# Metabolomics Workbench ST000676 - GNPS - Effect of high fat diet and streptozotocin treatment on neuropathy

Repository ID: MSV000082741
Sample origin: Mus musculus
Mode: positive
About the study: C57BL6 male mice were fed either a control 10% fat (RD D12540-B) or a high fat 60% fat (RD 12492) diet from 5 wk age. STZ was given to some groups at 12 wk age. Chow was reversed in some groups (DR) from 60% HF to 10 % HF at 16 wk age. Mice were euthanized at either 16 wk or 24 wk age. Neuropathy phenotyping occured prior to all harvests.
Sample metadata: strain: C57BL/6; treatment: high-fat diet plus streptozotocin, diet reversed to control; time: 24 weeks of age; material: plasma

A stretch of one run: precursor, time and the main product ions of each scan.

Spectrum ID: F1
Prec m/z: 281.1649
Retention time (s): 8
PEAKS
121.0282 / 4
122.0296 / 3
123.0344 / 3
149.0227 / 59
150.0262 / 81
151.0272 / 100
205.0850 / 5
206.0871 / 8
207.0917 / 22
281.1651 / 34

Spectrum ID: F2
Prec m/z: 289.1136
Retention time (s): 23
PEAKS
62.0008 / 4
87.9775 / 3
96.9228 / 3
105.0037 / 32
112.8952 / 13
114.8923 / 15
206.9816 / 7
207.0151 / 10
245.1245 / 3
289.1112 / 100

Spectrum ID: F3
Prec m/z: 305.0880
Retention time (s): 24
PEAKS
112.8961 / 13
114.8926 / 10
120.9769 / 43
138.9370 / 3
140.9379 / 8
207.0105 / 4
222.9406 / 6
222.9927 / 5
261.0979 / 4
305.0866 / 100

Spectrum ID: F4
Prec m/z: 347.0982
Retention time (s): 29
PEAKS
120.9655 / 100
287.0760 / 84
347.0967 / 54

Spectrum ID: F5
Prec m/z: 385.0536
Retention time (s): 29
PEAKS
120.9647 / 2
136.9393 / 23
287.0731 / 2
303.0501 / 29
303.1131 / 13
303.1387 / 2
317.1150 / 3
325.0321 / 18
325.1074 / 3
385.0534 / 100

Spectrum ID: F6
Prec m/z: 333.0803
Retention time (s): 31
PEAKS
62.9815 / 4
104.9925 / 5
106.9507 / 100
106.9941 / 3
234.9214 / 4
271.1036 / 29
273.0990 / 7
273.1134 / 5
280.2553 / 5
287.0784 / 23

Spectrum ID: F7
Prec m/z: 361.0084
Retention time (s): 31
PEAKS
96.9244 / 10
112.8948 / 54
135.0033 / 100
283.1103 / 6
299.0615 / 17
301.1295 / 10
303.1254 / 14
326.9677 / 7
344.0101 / 8
361.0126 / 41

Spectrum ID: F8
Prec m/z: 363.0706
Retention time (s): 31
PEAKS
114.8932 / 3
136.9399 / 100
258.0285 / 3
302.0197 / 6
303.0523 / 27
346.0171 / 26
363.0722 / 19

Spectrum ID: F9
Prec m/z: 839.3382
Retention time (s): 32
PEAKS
425.1360 / 69
451.7309 / 2
453.1673 / 100
839.3407 / 13

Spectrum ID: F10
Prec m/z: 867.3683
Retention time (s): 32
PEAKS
451.7301 / 3
453.1671 / 100
454.0567 / 2
454.3960 / 3
454.8823 / 16
867.3712 / 14

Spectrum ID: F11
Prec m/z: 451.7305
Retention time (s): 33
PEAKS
151.1069 / 15
331.1387 / 34
355.2625 / 47
395.1018 / 100
397.3198 / 25
416.2888 / 77
434.1710 / 52

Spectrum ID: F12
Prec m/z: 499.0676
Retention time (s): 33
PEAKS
59.0636 / 3
112.8968 / 20
273.1438 / 5
366.0181 / 10
425.1325 / 100
439.2051 / 7
440.1748 / 3
461.1880 / 4
463.3696 / 3
482.3448 / 3

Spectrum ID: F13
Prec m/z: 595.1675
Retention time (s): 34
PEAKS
136.9762 / 8
180.9649 / 6
317.1142 / 22
368.0040 / 7
369.0022 / 14
369.0753 / 6
437.1921 / 6
453.1667 / 64
491.1246 / 100
535.1628 / 55

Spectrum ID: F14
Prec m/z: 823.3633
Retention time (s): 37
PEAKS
409.1626 / 23
437.1932 / 100
823.3660 / 33

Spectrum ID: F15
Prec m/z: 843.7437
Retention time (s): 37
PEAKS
415.2100 / 16
427.1427 / 10
428.1414 / 10
429.1364 / 8
429.2082 / 6
432.2420 / 9
453.1663 / 100
455.1751 / 32
456.1684 / 36
457.1772 / 20

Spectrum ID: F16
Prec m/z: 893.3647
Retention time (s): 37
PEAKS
437.1954 / 2
453.1658 / 100
454.1718 / 7
478.1653 / 7
479.1638 / 88
893.3714 / 42

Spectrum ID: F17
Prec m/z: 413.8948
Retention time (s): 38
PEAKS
88.1118 / 9
119.0816 / 87
119.0926 / 21
133.0664 / 39
135.0791 / 11
223.0455 / 100
263.1166 / 16

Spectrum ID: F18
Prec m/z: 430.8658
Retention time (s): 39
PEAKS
119.0851 / 24
129.0570 / 6
133.0650 / 84
135.0790 / 6
279.1230 / 19
280.1298 / 11
297.1318 / 100
413.2048 / 16
414.2071 / 9
415.2044 / 24

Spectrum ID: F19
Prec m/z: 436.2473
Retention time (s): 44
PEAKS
119.0864 / 19
120.0892 / 20
121.0927 / 6
136.0835 / 8
137.0859 / 5
229.0016 / 4
401.2138 / 4
418.2168 / 5
419.2238 / 100
436.2494 / 17

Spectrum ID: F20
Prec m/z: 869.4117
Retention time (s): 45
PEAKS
453.1668 / 47
454.1709 / 68
455.1682 / 100

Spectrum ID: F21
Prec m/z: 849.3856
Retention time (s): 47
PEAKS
415.2124 / 53
416.2154 / 100
417.2181 / 99
418.2202 / 49
432.2369 / 18
433.2388 / 39
434.2422 / 37
435.1698 / 64
435.2473 / 19
437.1920 / 58

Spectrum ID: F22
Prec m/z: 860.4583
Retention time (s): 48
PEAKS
119.0856 / 7
133.1015 / 4
281.1378 / 4
415.2092 / 32
429.2278 / 100
432.2376 / 15
445.2408 / 3
446.2527 / 71
474.2700 / 4
860.4487 / 58

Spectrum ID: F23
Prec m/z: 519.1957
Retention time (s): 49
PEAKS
416.2144 / 7
437.1927 / 100
459.1751 / 21
502.2865 / 4
519.1992 / 23

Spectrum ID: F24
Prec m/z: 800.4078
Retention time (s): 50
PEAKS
119.0853 / 9
281.1372 / 6
313.1187 / 9
369.1822 / 49
386.2070 / 32
397.2041 / 2
415.2118 / 100
432.2365 / 33
800.4128 / 27

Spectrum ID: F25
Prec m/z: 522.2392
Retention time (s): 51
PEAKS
260.9919 / 4
279.1594 / 3
337.0233 / 9
385.1667 / 3
393.0854 / 37
449.1498 / 100
460.1789 / 7
466.1736 / 3
505.2171 / 12
522.2395 / 18

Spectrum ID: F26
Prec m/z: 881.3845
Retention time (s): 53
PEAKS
453.1674 / 21
465.2274 / 2
466.2294 / 3
467.1819 / 100
881.3853 / 29

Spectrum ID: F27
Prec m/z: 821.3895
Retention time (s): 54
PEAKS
407.1304 / 2
407.1830 / 77
437.1940 / 100
453.1652 / 24
821.3858 / 51

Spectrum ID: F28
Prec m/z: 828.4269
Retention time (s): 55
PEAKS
119.0857 / 15
247.1300 / 2
263.1281 / 15
397.2005 / 100
414.2274 / 99
415.2126 / 40
432.2389 / 23
437.1869 / 3
438.1928 / 5
828.4303 / 39

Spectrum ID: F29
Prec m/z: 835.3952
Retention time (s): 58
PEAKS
419.1879 / 4
420.1826 / 3
421.1967 / 72
423.1532 / 3
437.1921 / 100
451.2040 / 3
453.1683 / 6
835.3898 / 76

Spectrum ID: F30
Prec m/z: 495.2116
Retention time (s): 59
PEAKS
124.9990 / 1
184.0726 / 17
185.0760 / 4
312.2514 / 1
435.1625 / 4
437.1857 / 1
477.3128 / 1
495.2126 / 100

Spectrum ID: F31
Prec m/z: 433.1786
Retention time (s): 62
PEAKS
119.0851 / 32
120.0885 / 18
133.0652 / 3
135.0798 / 14
136.0838 / 7
281.1389 / 7
282.1397 / 9
415.2099 / 4
416.2151 / 100
433.1733 / 3

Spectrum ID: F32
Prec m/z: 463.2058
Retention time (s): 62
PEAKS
59.0617 / 16
403.2150 / 6
407.0924 / 5
422.1659 / 5
428.2384 / 6
433.1956 / 15
446.1259 / 4
446.2231 / 9
446.2620 / 8
463.2072 / 100

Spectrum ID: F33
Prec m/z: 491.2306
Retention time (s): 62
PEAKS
59.0625 / 14
286.2386 / 1
340.1773 / 1
403.0120 / 1
431.2355 / 2
432.2237 / 7
455.3569 / 2
456.2508 / 2
473.3642 / 3
491.2316 / 100

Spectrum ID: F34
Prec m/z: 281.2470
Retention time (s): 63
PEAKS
133.0646 / 6
135.0819 / 5
149.0234 / 56
150.0269 / 76
151.0286 / 100
206.0893 / 9
207.0916 / 20
245.2194 / 8
263.2371 / 10
281.2481 / 23

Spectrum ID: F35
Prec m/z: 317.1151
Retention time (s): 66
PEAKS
147.1222 / 4
246.2264 / 11
254.2541 / 6
256.9629 / 5
264.2397 / 19
281.2478 / 15
282.2497 / 100
299.2535 / 7
300.2617 / 57
317.1137 / 97

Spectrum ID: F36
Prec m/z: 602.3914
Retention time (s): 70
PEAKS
184.0726 / 27
526.3282 / 4
544.3380 / 100
602.3891 / 18

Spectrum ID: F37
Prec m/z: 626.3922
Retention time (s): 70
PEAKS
184.0731 / 16
550.3282 / 7
568.3394 / 100
626.3914 / 15

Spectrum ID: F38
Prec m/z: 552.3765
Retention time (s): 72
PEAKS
104.1081 / 2
184.0728 / 12
476.3148 / 7
494.3248 / 100
552.3763 / 19

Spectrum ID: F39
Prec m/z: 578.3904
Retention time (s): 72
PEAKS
184.0734 / 26
502.3279 / 5
520.3400 / 100
566.3234 / 2
578.3917 / 17

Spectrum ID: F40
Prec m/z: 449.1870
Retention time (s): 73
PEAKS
117.0106 / 10
147.0178 / 5
147.1182 / 3
159.0210 / 4
243.0189 / 20
353.1939 / 4
361.0921 / 3
393.0863 / 5
417.1566 / 8
449.1867 / 100

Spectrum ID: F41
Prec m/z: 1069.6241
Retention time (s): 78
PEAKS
184.0726 / 2
526.3309 / 2
542.3189 / 3
543.3212 / 4
544.3386 / 94
568.3382 / 43
1069.6292 / 100

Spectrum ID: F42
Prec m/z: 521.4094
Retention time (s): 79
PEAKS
86.0978 / 5
104.1080 / 23
105.1109 / 8
125.0002 / 9
184.0731 / 100
185.0760 / 49
338.2770 / 6
444.2583 / 4
503.3320 / 78
519.6825 / 8

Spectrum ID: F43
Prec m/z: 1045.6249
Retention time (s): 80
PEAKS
184.0724 / 2
502.3322 / 3
520.3384 / 100
544.3385 / 48
568.3359 / 5
1045.6261 / 88

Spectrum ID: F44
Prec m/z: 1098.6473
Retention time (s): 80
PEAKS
520.3373 / 6
542.3203 / 6
544.3352 / 6
566.3209 / 7
1040.6709 / 71
1063.6656 / 6
1085.6542 / 10
1086.6577 / 7
1087.6650 / 15
1098.6492 / 100

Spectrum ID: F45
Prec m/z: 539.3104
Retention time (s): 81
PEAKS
104.1081 / 6
240.1008 / 2
319.2010 / 3
443.1893 / 2
455.1857 / 6
502.2513 / 1
502.3346 / 11
509.7664 / 2
509.7852 / 2
539.3141 / 100

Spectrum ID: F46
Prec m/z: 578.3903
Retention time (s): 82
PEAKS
104.1074 / 3
184.0728 / 12
502.3281 / 8
520.3389 / 100
578.3932 / 14

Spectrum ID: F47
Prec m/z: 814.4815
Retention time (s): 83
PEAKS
400.3408 / 24
483.2487 / 22
507.2373 / 11
520.3356 / 11
542.3203 / 100
543.3229 / 45
544.3362 / 12
566.3209 / 59
567.3228 / 22
814.4887 / 57

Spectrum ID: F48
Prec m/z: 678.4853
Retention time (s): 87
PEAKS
184.0709 / 8
291.2331 / 6
335.2603 / 4
518.3206 / 8
520.3354 / 4
539.3073 / 5
617.1776 / 15
618.1812 / 100
618.3054 / 20
661.4532 / 21

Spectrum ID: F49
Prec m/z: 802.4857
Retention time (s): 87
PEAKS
459.2515 / 13
483.2447 / 14
518.3174 / 77
524.2823 / 15
534.2923 / 16
542.3201 / 100
543.3056 / 15
543.3241 / 16
566.3236 / 34
568.3377 / 27

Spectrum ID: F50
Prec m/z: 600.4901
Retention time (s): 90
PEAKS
89.0606 / 10
133.0858 / 23
177.1120 / 14
221.1379 / 5
371.2295 / 5
415.2538 / 100
437.2026 / 6
459.2478 / 11
518.3191 / 35
583.4423 / 13

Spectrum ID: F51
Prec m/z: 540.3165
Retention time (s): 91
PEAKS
104.1058 / 5
184.0717 / 3
437.2035 / 51
478.3179 / 3
479.1751 / 3
496.3414 / 23
505.3964 / 3
510.7781 / 5
528.3419 / 4
540.3193 / 100

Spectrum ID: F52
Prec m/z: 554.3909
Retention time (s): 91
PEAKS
104.1076 / 3
184.0734 / 18
478.3294 / 9
496.3394 / 100
554.3936 / 14

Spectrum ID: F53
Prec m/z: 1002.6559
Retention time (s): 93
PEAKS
459.2487 / 1
496.3394 / 14
518.3195 / 10
991.6719 / 59
992.6699 / 4
1002.6569 / 100

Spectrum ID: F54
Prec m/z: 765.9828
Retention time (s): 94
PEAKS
459.2435 / 21
518.3195 / 100
765.9843 / 24

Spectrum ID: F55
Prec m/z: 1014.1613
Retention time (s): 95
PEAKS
104.1076 / 3
459.2457 / 26
460.2515 / 5
518.3203 / 100
519.3235 / 39
1014.1559 / 78

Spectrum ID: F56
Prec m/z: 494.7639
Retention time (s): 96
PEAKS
104.1060 / 7
165.0316 / 3
184.0729 / 100
192.9573 / 11
473.2997 / 28
476.3165 / 68
476.3680 / 26

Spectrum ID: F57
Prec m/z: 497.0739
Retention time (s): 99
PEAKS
86.0976 / 6
104.1075 / 28
105.1106 / 9
124.9997 / 11
184.0729 / 100
185.0759 / 38
313.2731 / 5
314.2766 / 10
478.3286 / 11
479.3321 / 69

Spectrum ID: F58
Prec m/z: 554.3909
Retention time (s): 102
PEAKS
104.1065 / 3
184.0724 / 12
478.3275 / 8
496.3389 / 100
554.3925 / 14

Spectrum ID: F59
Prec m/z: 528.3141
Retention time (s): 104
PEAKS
104.1070 / 4
339.2978 / 2
387.2898 / 12
425.2711 / 1
469.2886 / 15
478.3304 / 2
498.7830 / 2
504.3392 / 2
510.2956 / 7
528.3192 / 100

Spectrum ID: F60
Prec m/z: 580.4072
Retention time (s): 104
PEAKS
104.1075 / 2
184.0728 / 13
504.3435 / 8
522.3535 / 100
580.4058 / 15

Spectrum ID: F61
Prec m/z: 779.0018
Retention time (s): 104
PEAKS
104.1077 / 7
459.2432 / 20
485.2544 / 10
485.2737 / 15
518.3204 / 100
522.3621 / 5
544.3353 / 95
545.3461 / 5
617.1825 / 9
719.2872 / 10

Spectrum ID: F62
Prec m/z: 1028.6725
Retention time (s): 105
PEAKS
496.3366 / 25
518.3194 / 4
522.3514 / 17
532.3458 / 2
544.3375 / 10
545.3399 / 3
991.6978 / 2
1013.6431 / 3
1017.6862 / 15
1028.6680 / 100

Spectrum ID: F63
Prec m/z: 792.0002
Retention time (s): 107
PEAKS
133.0856 / 11
177.1126 / 9
459.2490 / 10
485.2660 / 24
518.3228 / 45
544.3348 / 100
591.3523 / 26
592.3626 / 60
774.5695 / 9
791.9993 / 46

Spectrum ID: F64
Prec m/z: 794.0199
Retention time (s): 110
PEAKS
104.1061 / 2
184.0714 / 4
485.2654 / 17
504.3451 / 5
522.3528 / 76
544.3391 / 100
545.3399 / 3
794.0146 / 25

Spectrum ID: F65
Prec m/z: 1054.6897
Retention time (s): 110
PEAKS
485.2636 / 1
522.3566 / 4
532.3357 / 2
533.3408 / 2
544.3342 / 4
545.3408 / 2
1043.6991 / 12
1044.7173 / 1
1054.6895 / 100

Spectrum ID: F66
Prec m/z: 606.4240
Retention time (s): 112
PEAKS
184.0719 / 32
325.2129 / 3
326.2163 / 3
530.3517 / 4
548.3677 / 100

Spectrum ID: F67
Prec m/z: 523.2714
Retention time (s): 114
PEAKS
59.0626 / 4
86.0969 / 3
104.1074 / 22
105.1109 / 6
124.9997 / 5
184.0730 / 100
185.0758 / 29
340.2925 / 6
505.3473 / 58
521.6937 / 6

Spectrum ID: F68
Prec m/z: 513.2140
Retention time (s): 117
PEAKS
184.0732 / 5
185.0780 / 2
186.0791 / 3
457.1516 / 100
495.3503 / 3
513.2130 / 42

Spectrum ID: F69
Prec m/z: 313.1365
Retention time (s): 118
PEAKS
59.0639 / 7
79.0526 / 5
91.0550 / 100
149.0229 / 100
205.0841 / 39
220.1217 / 4
220.1390 / 4
235.1510 / 5
253.1591 / 12
271.9397 / 9

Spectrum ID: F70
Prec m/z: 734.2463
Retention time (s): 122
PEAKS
532.3365 / 3
616.1732 / 100
674.2285 / 24
734.2422 / 15

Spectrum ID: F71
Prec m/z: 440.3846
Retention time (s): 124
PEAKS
89.0615 / 5
90.0654 / 3
133.0861 / 8
134.0869 / 3
239.1463 / 21
240.1515 / 27
241.1540 / 26
405.3289 / 3
423.3567 / 37
440.3833 / 100

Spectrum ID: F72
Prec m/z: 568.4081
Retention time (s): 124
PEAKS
59.0615 / 2
104.1069 / 5
184.0725 / 46
492.3470 / 6
509.2568 / 2
510.3561 / 100
533.2103 / 2
550.3262 / 9
551.2156 / 2

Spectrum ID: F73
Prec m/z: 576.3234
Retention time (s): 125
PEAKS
88.1133 / 22
119.0857 / 9
133.0649 / 2
263.1288 / 4
307.1196 / 1
397.2032 / 4
411.1794 / 2
531.2729 / 25
574.4907 / 1
576.3245 / 100

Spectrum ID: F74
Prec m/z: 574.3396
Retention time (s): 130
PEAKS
88.1129 / 8
149.0225 / 34
184.0714 / 18
205.0851 / 31
279.1596 / 100
487.2274 / 9
533.1616 / 6
556.3729 / 7
557.2736 / 5
557.3079 / 5

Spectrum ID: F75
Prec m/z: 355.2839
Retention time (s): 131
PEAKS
81.0703 / 1
95.0852 / 1
133.1010 / 2
149.1315 / 2
165.1641 / 1
245.2252 / 9
263.2367 / 13
295.1926 / 29
337.2708 / 13
355.2806 / 100

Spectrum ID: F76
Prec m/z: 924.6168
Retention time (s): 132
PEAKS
195.1229 / 24
377.3261 / 47
393.0930 / 2
394.3509 / 100
531.2654 / 4
546.3614 / 2
569.2380 / 5
570.2403 / 2

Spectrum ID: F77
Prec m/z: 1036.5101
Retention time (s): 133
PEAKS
119.0852 / 3
397.2024 / 7
411.1747 / 3
489.2124 / 2
531.2718 / 100
547.2696 / 5
548.2980 / 51
1036.5073 / 59

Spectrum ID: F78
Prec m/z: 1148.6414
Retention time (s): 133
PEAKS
88.1126 / 6
616.1964 / 4
618.3200 / 3
618.3779 / 100
842.5387 / 5
892.4733 / 8
1088.5361 / 2
1117.5724 / 3
1128.3300 / 2
1148.6349 / 38

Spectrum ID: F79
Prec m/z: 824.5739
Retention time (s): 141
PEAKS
465.2353 / 14
487.2807 / 10
546.3510 / 75
568.3319 / 7
824.5756 / 100

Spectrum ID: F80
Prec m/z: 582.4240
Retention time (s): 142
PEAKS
104.1070 / 2
184.0727 / 11
506.3601 / 9
524.3693 / 100
582.4236 / 14

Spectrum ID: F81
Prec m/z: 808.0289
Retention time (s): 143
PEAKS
487.2773 / 18
546.3520 / 100
547.3557 / 3
808.0301 / 29

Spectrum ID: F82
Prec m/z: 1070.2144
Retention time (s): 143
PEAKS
104.1068 / 2
487.2775 / 20
488.2838 / 4
546.3522 / 91
547.3543 / 33
627.4636 / 2
1067.2810 / 2
1070.2167 / 100

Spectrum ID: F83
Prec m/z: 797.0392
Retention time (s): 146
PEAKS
184.0729 / 4
487.2814 / 11
506.3588 / 5
524.3701 / 74
546.3538 / 100
547.3573 / 2
797.0376 / 20

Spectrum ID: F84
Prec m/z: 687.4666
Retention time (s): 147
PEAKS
149.0230 / 38
150.0266 / 10
184.0737 / 12
279.1589 / 40
280.1627 / 29
391.2850 / 69
392.2867 / 94
409.2247 / 11
546.3512 / 100
627.4586 / 31

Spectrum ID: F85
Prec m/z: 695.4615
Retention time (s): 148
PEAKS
59.0623 / 4
104.1082 / 8
413.2644 / 3
546.3513 / 3
554.3336 / 100
562.3073 / 2
580.5412 / 33
605.1904 / 5
664.2575 / 3
695.4600 / 47

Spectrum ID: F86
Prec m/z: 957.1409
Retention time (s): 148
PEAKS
104.1090 / 5
487.2927 / 4
546.3544 / 40
616.1746 / 66
617.1803 / 75
674.2294 / 17
675.2253 / 31
816.0035 / 11
816.0327 / 6
957.1436 / 100

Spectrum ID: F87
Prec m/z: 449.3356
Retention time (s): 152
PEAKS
59.0623 / 60
449.3370 / 100

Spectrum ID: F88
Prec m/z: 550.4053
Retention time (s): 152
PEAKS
86.0975 / 3
104.1076 / 22
124.9992 / 4
184.0737 / 100
258.1108 / 4
367.3214 / 7
473.3068 / 3
532.3783 / 64
533.2810 / 18
548.6345 / 5

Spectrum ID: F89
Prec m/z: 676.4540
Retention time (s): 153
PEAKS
184.0729 / 17
616.1776 / 100
676.4552 / 84

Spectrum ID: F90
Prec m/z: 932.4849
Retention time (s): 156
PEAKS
279.1598 / 2
581.2430 / 10
637.3053 / 100
654.3318 / 50
932.4826 / 14

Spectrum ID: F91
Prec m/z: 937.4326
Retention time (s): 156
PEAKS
301.1408 / 38
583.3909 / 3
637.3052 / 6
638.3109 / 3
654.3263 / 2
659.2885 / 90
937.4398 / 100

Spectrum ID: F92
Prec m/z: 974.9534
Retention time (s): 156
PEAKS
581.2443 / 10
637.3058 / 100
638.3089 / 10
639.3127 / 5
640.3080 / 4
654.3331 / 26
659.2850 / 73
660.2825 / 4
966.4460 / 4
974.9604 / 86

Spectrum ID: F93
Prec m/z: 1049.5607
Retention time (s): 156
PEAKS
413.2686 / 34
413.3222 / 32
659.2858 / 37
1049.5681 / 100

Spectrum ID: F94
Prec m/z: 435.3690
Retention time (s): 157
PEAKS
88.1120 / 29
133.0838 / 17
165.0267 / 31
239.1436 / 100
375.2536 / 50
379.1109 / 32
391.2419 / 26
394.2928 / 58
417.3401 / 40
418.2282 / 27

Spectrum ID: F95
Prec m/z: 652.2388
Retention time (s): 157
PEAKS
184.0724 / 32
185.0781 / 3
186.0745 / 5
579.2359 / 12
635.2881 / 100
635.3318 / 9
643.3106 / 2
644.3038 / 8

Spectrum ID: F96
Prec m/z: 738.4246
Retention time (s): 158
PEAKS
101.1073 / 1
102.0907 / 3
102.1279 / 22
525.1660 / 1
525.1948 / 1
581.2421 / 9
637.3055 / 31
659.2774 / 1
736.0604 / 1
738.4158 / 100

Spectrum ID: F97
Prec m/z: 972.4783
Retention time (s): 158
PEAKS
581.2413 / 15
637.3031 / 100
638.3096 / 10
654.3300 / 49
655.3295 / 3
972.4782 / 32

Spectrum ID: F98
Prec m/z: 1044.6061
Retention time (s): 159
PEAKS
195.1215 / 2
391.2839 / 10
391.3387 / 5
408.3662 / 11
581.2398 / 8
637.3030 / 100
654.3297 / 51
1044.6062 / 27

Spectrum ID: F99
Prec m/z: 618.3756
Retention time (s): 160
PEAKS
88.1133 / 24
119.0843 / 1
531.2715 / 7
545.1501 / 1
545.1791 / 1
558.1719 / 1
559.1632 / 5
560.3741 / 1
618.3766 / 100

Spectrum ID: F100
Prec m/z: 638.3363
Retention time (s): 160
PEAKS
337.0239 / 7
338.0259 / 4
393.0868 / 6
394.0906 / 5
470.1186 / 5
525.1793 / 10
526.1843 / 26
581.2436 / 19
582.2468 / 100
621.3114 / 4
